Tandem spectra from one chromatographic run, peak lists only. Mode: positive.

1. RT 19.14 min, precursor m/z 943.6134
strong (>30%): 642.3750 643.3771 656.3914
medium (5-30%): 240.2311 288.1144 310.1387 311.1512 313.1640 324.1518 325.1559 327.1738 357.1499 469.3084 582.3801 628.3577 640.3739 644.3805 657.3914 670.4045
weak (<5%): 293.1447 356.1648 373.1658 374.1728 441.2504 483.3238 552.3827 583.3806 596.3929

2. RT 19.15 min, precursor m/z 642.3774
strong (>30%): 272.2464 582.3793 612.3770 642.3755
medium (5-30%): 155.1428 185.1785 226.2171 240.2327 244.2153 256.0866 270.1027 274.0991 281.1423 288.1126 295.1594 298.1458 299.1531 310.1348 311.1429 312.1608 313.1637 324.1489 325.1559 327.1742 401.2465 415.2618 583.3824 613.3814

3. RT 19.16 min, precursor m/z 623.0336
strong (>30%): 393.9712 477.9904 540.0068 623.0316
medium (5-30%): 125.9919 168.0026 251.1745 269.9372 289.9442 290.9295 291.9399 309.9522 311.9481 324.2253 329.9584 331.9537 333.9518 351.9616 352.9449 353.9568 395.9686 413.9778 415.9742 455.9880 457.9840 475.9932 541.0093 558.0172

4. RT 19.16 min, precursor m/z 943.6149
strong (>30%): 642.3746 643.3796 656.3915
medium (5-30%): 311.1495 325.1581 327.1734 357.1508 441.2535 469.3094 582.3810 640.3793 644.3790 657.3952
weak (<5%): 240.2338 288.1128 293.1429 324.1520 356.1647 373.1652 374.1718 534.3699 552.3857 583.3836 670.4048

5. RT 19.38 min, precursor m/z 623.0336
strong (>30%): 393.9717 455.9869 475.9947 477.9914 540.0062 623.0317
medium (5-30%): 125.9921 267.9409 269.9362 287.9468 289.9430 290.9278 291.9391 311.9497 324.2255 329.9583 331.9531 333.9528 351.9609 353.9597 373.9656 391.9792 395.9669 413.9775 415.9729 457.9858 541.0107 558.0172

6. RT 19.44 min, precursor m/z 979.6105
strong (>30%): 979.6089
medium (5-30%): 262.2154 276.1935 278.2103 282.0782 284.0934 293.2209 322.2105 364.1423 365.1501 366.1578 394.1404 396.1564 679.3833 977.6092
weak (<5%): 206.1525 247.0649 260.1987 264.0656 350.1401 352.1585 353.1619 367.1569 380.1625 382.1538 383.1598 397.1651 413.1601

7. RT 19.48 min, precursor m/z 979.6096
strong (>30%): 979.6080
medium (5-30%): 206.1515 262.2145 276.1934 278.2093 284.0924 293.2208 364.1426 365.1497 366.1573 382.1524 383.1587 394.1405 396.1566 679.3817 977.6132
weak (<5%): 260.1982 264.0658 266.0821 282.0764 292.1885 322.2105 350.1393 352.1547 367.1553 380.1609 397.1622 413.1590

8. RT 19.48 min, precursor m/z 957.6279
strong (>30%): 656.3904 657.3933
medium (5-30%): 325.1580 327.1736 483.3241 566.3981 596.3967 654.3953 658.3974
weak (<5%): 240.2321 288.1129 293.1452 311.1553 312.1605 313.1689 324.1494 356.1648 357.1498 373.1652 374.1739 441.2531 481.3116 548.3871 597.3995 626.3924

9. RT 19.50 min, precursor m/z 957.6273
strong (>30%): 656.3908 657.3941
medium (5-30%): 311.1540 325.1585 327.1733 441.2535 596.3956 654.3975 658.3969
weak (<5%): 240.2334 288.1144 293.1444 295.1591 312.1620 313.1697 324.1504 326.1636 356.1636 357.1486 373.1658 374.1733 395.2314 483.3242 548.3873 566.3981 597.3986 626.3926

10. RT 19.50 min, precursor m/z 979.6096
strong (>30%): 979.6080
medium (5-30%): 206.1527 260.1990 262.2157 276.1938 278.2092 284.0925 293.2209 350.1383 364.1428 365.1499 366.1570 382.1534 383.1608 394.1393 396.1562 679.3813 977.6125
weak (<5%): 247.0636 264.0671 265.0726 266.0811 280.0965 282.0772 322.2115 380.1608 397.1613 413.1593

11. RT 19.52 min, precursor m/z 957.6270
strong (>30%): 656.3904 657.3936
medium (5-30%): 311.1551 312.1617 325.1576 327.1726 441.2524 483.3243 566.3980 596.3963 654.3956 658.3970
weak (<5%): 288.1127 293.1436 295.1591 313.1674 324.1505 326.1637 356.1621 357.1483 373.1665 374.1738 395.2323 481.3107 540.3333 548.3885 597.3984 626.3932

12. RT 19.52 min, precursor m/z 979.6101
strong (>30%): 979.6070
medium (5-30%): 260.1985 262.2146 276.1938 278.2091 282.0775 284.0922 293.2199 322.2114 350.1401 364.1426 365.1491 366.1568 382.1531 383.1618 394.1415 396.1555 397.1631 679.3818 977.6128
weak (<5%): 206.1515 247.0635 264.0657 266.0816 352.1552 353.1614 380.1603 413.1573

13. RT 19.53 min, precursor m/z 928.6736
strong (>30%): 344.2134 362.2231 627.4378 628.4409
medium (5-30%): 240.2331 345.2163 363.2269 431.2821 629.4459
weak (<5%): 241.2361 316.1830 372.2465 413.2708 599.4070 655.4706

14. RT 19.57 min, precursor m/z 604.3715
strong (>30%): 157.1469 244.2149 272.2463
medium (5-30%): 73.0518 86.0599 100.0756 158.1508 185.1778 227.2123 245.2177 255.2434 273.2502 274.2143 302.2450 504.2249
weak (<5%): 86.0966 88.0760 114.0916 127.1124 128.1074 142.1233 156.1374 212.2021 214.1801 467.7693 468.2652 505.2292

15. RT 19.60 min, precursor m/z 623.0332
strong (>30%): 393.9715 475.9945 477.9891 540.0054 558.0170 623.0322
medium (5-30%): 125.9925 186.9629 269.9370 274.9322 287.9482 289.9438 290.9274 291.9393 311.9498 324.2262 329.9603 331.9537 333.9500 351.9604 353.9585 373.9655 395.9683 413.9787 415.9729 455.9857 457.9818 541.0118

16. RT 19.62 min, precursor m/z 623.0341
strong (>30%): 393.9710 475.9945 477.9901 540.0065 623.0318
medium (5-30%): 125.9914 269.9375 274.9344 287.9476 289.9443 290.9269 291.9405 292.9224 311.9496 324.2273 329.9605 331.9539 333.9508 351.9612 352.9446 353.9549 395.9697 413.9787 415.9730 455.9884 457.9843 541.0093 558.0186

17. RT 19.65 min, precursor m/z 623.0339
strong (>30%): 393.9715 477.9893 540.0065 623.0309
medium (5-30%): 125.9921 248.9814 267.9427 269.9369 287.9500 289.9447 290.9278 291.9412 311.9484 324.2253 329.9593 331.9549 333.9520 349.9650 351.9604 353.9561 373.9651 391.9793 413.9762 415.9719 455.9877 457.9845 475.9937 558.0162

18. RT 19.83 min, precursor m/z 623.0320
strong (>30%): 393.9723 477.9901 540.0063 623.0318
medium (5-30%): 125.9924 186.9628 245.9364 269.9380 287.9478 289.9426 290.9272 291.9401 309.9520 324.2253 329.9592 331.9550 333.9497 351.9614 352.9441 353.9569 373.9669 413.9789 415.9730 455.9885 457.9852 475.9936 541.0094 558.0170

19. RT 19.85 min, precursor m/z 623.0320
strong (>30%): 393.9717 413.9782 475.9955 477.9905 540.0074 623.0317
medium (5-30%): 125.9916 245.9365 267.9420 269.9376 287.9492 289.9437 290.9299 291.9390 309.9521 311.9496 324.2255 329.9583 331.9545 333.9533 351.9625 352.9469 353.9584 415.9736 455.9875 457.9831 541.0082 558.0198

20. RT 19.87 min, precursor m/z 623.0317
strong (>30%): 393.9705 475.9935 477.9907 540.0055 623.0314
medium (5-30%): 125.9913 269.9368 287.9504 289.9445 290.9277 291.9390 311.9455 324.2260 329.9569 331.9540 333.9493 349.9639 351.9610 353.9557 391.9778 395.9685 411.9826 413.9781 415.9727 455.9890 457.9845 541.0109 558.0168

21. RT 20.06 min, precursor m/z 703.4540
strong (>30%): 703.4536
weak (<5%): 119.0858

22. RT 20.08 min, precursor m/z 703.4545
strong (>30%): 703.4533
weak (<5%): 119.0854

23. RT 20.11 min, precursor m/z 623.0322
strong (>30%): 393.9710 475.9933 477.9879 540.0054 623.0318
medium (5-30%): 125.9913 247.9331 269.9371 274.9338 287.9471 289.9435 290.9271 291.9390 311.9463 324.2249 329.9594 331.9536 333.9515 351.9604 353.9569 373.9647 395.9666 413.9768 415.9723 455.9875 457.9827 541.0073 558.0161

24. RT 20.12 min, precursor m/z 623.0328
strong (>30%): 393.9717 455.9872 475.9937 477.9897 540.0057 623.0316
medium (5-30%): 125.9918 267.9414 269.9372 287.9491 289.9426 290.9276 291.9385 292.9232 324.2264 329.9578 331.9546 333.9502 351.9620 352.9442 353.9554 373.9649 391.9786 413.9785 415.9738 457.9830 541.0099 558.0167

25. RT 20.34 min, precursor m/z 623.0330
strong (>30%): 393.9719 475.9926 477.9897 540.0071 623.0312
medium (5-30%): 125.9919 269.9380 274.9352 287.9483 289.9440 290.9286 291.9366 324.2272 329.9599 331.9532 351.9599 352.9445 353.9567 373.9619 391.9762 395.9652 413.9786 415.9720 455.9894 457.9832 478.9871 541.0107 558.0161

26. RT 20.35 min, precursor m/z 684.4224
strong (>30%): 624.4261 654.4254 684.4219
medium (5-30%): 240.2328 268.2635 270.1053 272.1327 288.1134 295.1594 312.1604 313.1686 323.1898 324.1496 325.1574 327.1739 340.1924 341.2015 352.1808 353.1886 355.2062 357.1480 385.1784 439.2969 443.2935 457.3094 511.3547 625.4289 655.4271

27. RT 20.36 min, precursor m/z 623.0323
strong (>30%): 393.9716 477.9915 540.0065 623.0325
medium (5-30%): 125.9920 269.9382 287.9489 289.9433 290.9280 291.9379 311.9493 324.2255 329.9608 331.9543 333.9495 349.9656 351.9609 353.9555 391.9765 395.9691 411.9826 413.9770 415.9727 455.9888 457.9860 475.9936 541.0095 558.0178

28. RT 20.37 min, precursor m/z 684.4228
strong (>30%): 624.4261 654.4241 684.4221
medium (5-30%): 268.1359 268.2643 270.1052 272.1310 288.1123 295.1592 298.1344 312.1606 313.1692 323.1901 324.1507 325.1582 327.1724 341.1986 352.1819 353.1890 355.2044 357.1480 385.1800 439.2972 443.2920 457.3092 511.3552 625.4289 655.4268

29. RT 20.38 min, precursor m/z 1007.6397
strong (>30%): 1007.6396
medium (5-30%): 262.2160 278.2090 284.0941 293.2201 364.1429 365.1501 366.1572 383.1613 393.1801 396.1562 1005.6431
weak (<5%): 260.1996 276.1946 282.0785 290.2458 304.2262 306.2397 350.1388 380.1604 382.1545 392.1771 394.1422 394.1901 397.1652 413.1576 424.1861 707.4135

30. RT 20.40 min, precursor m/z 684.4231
strong (>30%): 624.4254 654.4237 684.4214
medium (5-30%): 268.0996 268.2647 270.1051 272.1309 288.1126 295.1588 312.1612 313.1691 323.1893 324.1512 325.1567 327.1734 340.1936 341.1991 352.1819 353.1879 355.2054 357.1478 385.1804 439.2968 443.2919 457.3091 511.3573 625.4301 655.4279

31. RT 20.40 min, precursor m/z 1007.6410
strong (>30%): 1007.6387
medium (5-30%): 262.2148 276.1938 278.2090 364.1422 365.1488 366.1585 396.1554 1005.6425
weak (<5%): 206.1509 282.0756 293.2190 304.2255 321.2513 350.1387 382.1557 383.1588 392.1748 393.1819 394.1406 394.1870 707.4087

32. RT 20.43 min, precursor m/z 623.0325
strong (>30%): 393.9711 413.9777 415.9743 455.9876 475.9942 477.9903 540.0060 558.0162 623.0327
medium (5-30%): 125.9917 244.2146 269.9372 272.2464 287.9482 289.9441 290.9264 291.9401 309.9511 324.2269 329.9618 331.9537 333.9518 351.9603 352.9455 353.9575 373.9663 411.9826 457.9849

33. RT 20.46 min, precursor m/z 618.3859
strong (>30%): 157.1463 244.2144 272.2459
medium (5-30%): 73.0520 86.0599 128.1062 158.1514 185.1776 227.2121 240.2332 245.2168 255.2434 273.2497 274.2140 302.2442 504.2260 540.0056
weak (<5%): 114.0911 142.1223 300.2791

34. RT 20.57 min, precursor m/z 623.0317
strong (>30%): 393.9714 477.9892 540.0062 623.0321
medium (5-30%): 125.9910 247.9343 269.9390 274.9328 287.9478 289.9444 290.9278 291.9379 311.9478 324.2265 329.9592 331.9542 333.9508 349.9645 351.9612 353.9544 373.9656 391.9769 413.9781 415.9731 455.9889 457.9867 475.9948 558.0170

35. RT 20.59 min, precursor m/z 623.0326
strong (>30%): 393.9700 477.9910 540.0052 623.0323
medium (5-30%): 125.9912 248.9800 269.9377 287.9495 289.9428 290.9274 291.9381 309.9521 311.9469 324.2268 329.9586 331.9538 333.9492 351.9603 352.9438 353.9554 395.9663 413.9783 415.9731 455.9876 457.9838 475.9935 541.0074 558.0168

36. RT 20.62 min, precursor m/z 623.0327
strong (>30%): 393.9707 475.9936 477.9893 540.0064 558.0178 623.0325
medium (5-30%): 125.9922 267.9412 269.9377 274.9325 287.9503 289.9434 290.9260 291.9409 311.9494 324.2255 329.9571 331.9541 333.9495 351.9607 353.9566 373.9625 395.9660 413.9774 415.9726 455.9863 457.9837 541.0087

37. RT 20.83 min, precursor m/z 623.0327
strong (>30%): 393.9711 477.9909 540.0063 623.0330
medium (5-30%): 125.9911 269.9382 287.9471 289.9436 290.9282 291.9404 309.9514 324.2253 329.9598 331.9548 333.9511 351.9601 353.9549 373.9659 395.9659 413.9768 415.9732 455.9899 457.9824 475.9937 541.0104 558.0165
weak (<5%): 274.9311

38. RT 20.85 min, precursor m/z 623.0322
strong (>30%): 393.9725 475.9946 477.9904 540.0071 623.0333
medium (5-30%): 125.9913 267.9417 269.9380 287.9498 289.9456 290.9280 291.9388 309.9528 311.9492 324.2272 329.9592 331.9553 333.9495 351.9606 353.9568 373.9663 395.9680 413.9779 415.9732 455.9890 457.9853 541.0099 558.0185

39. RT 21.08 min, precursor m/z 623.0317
strong (>30%): 393.9704 477.9897 540.0069 623.0314
medium (5-30%): 125.9920 247.9330 269.9371 287.9485 289.9438 290.9276 291.9396 309.9514 311.9483 324.2263 331.9544 333.9503 351.9600 352.9440 353.9554 373.9641 395.9691 413.9763 415.9713 455.9888 457.9830 475.9946 541.0074 558.0166

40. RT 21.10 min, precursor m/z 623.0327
strong (>30%): 393.9710 477.9897 540.0072 623.0317
medium (5-30%): 125.9903 186.9634 269.9363 274.9329 289.9435 290.9288 291.9386 311.9483 324.2262 329.9595 331.9534 349.9651 351.9588 353.9571 373.9648 395.9664 413.9772 415.9736 455.9879 457.9867 475.9936 541.0127 558.0193 559.0209

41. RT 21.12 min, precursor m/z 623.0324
strong (>30%): 393.9705 475.9946 477.9899 540.0068 623.0319
medium (5-30%): 125.9909 269.9377 274.9333 289.9442 290.9293 291.9385 309.9509 311.9483 324.2265 329.9598 331.9544 333.9504 351.9621 353.9566 373.9649 391.9793 395.9644 413.9789 415.9738 455.9879 457.9834 541.0091 558.0170

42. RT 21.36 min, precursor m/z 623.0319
strong (>30%): 393.9705 477.9911 540.0060 558.0161 623.0311
medium (5-30%): 125.9920 267.9420 269.9361 287.9471 289.9428 290.9290 291.9392 309.9516 311.9467 324.2259 329.9577 331.9543 333.9492 351.9601 353.9545 373.9664 395.9659 413.9771 415.9720 455.9875 457.9815 475.9937 541.0089

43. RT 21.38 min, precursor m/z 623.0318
strong (>30%): 331.9546 393.9715 455.9873 475.9947 477.9899 540.0071 623.0315
medium (5-30%): 125.9912 186.9633 245.9364 267.9408 269.9376 287.9482 289.9440 290.9277 291.9400 311.9481 324.2249 329.9592 351.9616 353.9573 373.9646 395.9670 413.9771 415.9723 457.9852 541.0110 558.0172

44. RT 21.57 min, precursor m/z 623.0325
strong (>30%): 393.9707 477.9907 540.0068 623.0323
medium (5-30%): 125.9916 248.9803 269.9375 274.9318 287.9467 289.9429 290.9276 291.9377 311.9480 324.2250 331.9541 333.9469 351.9594 352.9433 353.9560 373.9649 395.9646 413.9764 415.9736 455.9876 457.9829 475.9929 541.0096 558.0157

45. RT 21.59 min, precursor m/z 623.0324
strong (>30%): 393.9718 475.9960 477.9899 540.0068 623.0319
medium (5-30%): 125.9918 269.9357 274.9317 287.9500 289.9435 290.9283 291.9397 292.9228 309.9518 311.9489 324.2254 329.9588 331.9543 351.9623 353.9562 373.9661 395.9662 413.9763 415.9731 455.9885 457.9822 541.0103 558.0168

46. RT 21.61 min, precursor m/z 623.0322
strong (>30%): 393.9711 477.9898 540.0063 558.0167 623.0316
medium (5-30%): 125.9917 267.9418 269.9377 274.9323 287.9487 289.9432 290.9269 291.9375 309.9541 324.2256 329.9583 331.9549 333.9494 349.9673 351.9588 353.9579 395.9704 413.9771 415.9721 455.9882 457.9848 475.9940 541.0078

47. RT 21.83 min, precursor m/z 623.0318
strong (>30%): 393.9714 455.9881 475.9947 477.9898 540.0068 623.0317
medium (5-30%): 125.9909 269.9375 274.9329 287.9480 289.9434 290.9288 291.9404 311.9482 324.2262 329.9586 331.9540 333.9498 351.9595 353.9568 371.9679 373.9649 413.9770 415.9746 457.9842 478.9901 541.0085 558.0177

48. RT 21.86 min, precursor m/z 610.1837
strong (>30%): 73.0463 147.0654 149.0453 221.0840 239.0952 266.9997 281.0517 285.0109 299.0623 355.0704 356.0710 610.1847
medium (5-30%): 150.0458 167.0552 207.0312 222.0844 225.0427 240.0956 282.0539 286.0100 287.0063 300.0611 301.0596 344.9789 357.0686 371.1016 400.9846 418.9959

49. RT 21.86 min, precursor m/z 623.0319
strong (>30%): 393.9717 475.9942 477.9884 540.0061 623.0310
medium (5-30%): 125.9915 267.9421 269.9385 289.9441 290.9267 291.9404 309.9514 311.9455 324.2262 329.9586 331.9539 333.9503 349.9651 351.9593 353.9554 373.9659 395.9664 413.9754 415.9732 455.9888 457.9855 541.0084 558.0184

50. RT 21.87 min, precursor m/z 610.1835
strong (>30%): 73.0464 149.0447 221.0848 239.0957 267.0001 281.0516 285.0102 299.0624 355.0707 610.1831
medium (5-30%): 147.0656 150.0440 167.0554 222.0851 225.0432 240.0963 268.0005 268.9786 282.0520 286.0116 300.0638 356.0706 357.0670 400.9839 418.9964 577.1279

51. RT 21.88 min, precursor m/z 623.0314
strong (>30%): 393.9716 477.9912 540.0071 623.0322
medium (5-30%): 125.9918 186.9622 267.9426 269.9371 287.9492 289.9440 290.9269 291.9405 309.9529 311.9488 324.2261 329.9583 331.9534 333.9493 351.9610 353.9556 373.9637 413.9756 415.9734 455.9872 457.9862 475.9948 541.0128 558.0176

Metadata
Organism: Burkholderia cenocepacia
Mass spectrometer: impact II
Run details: genotype: wild type; strain: K56-2; extract: ethyl acetate; medium: M9 minimal medium; method: positive mode, impact II
Study: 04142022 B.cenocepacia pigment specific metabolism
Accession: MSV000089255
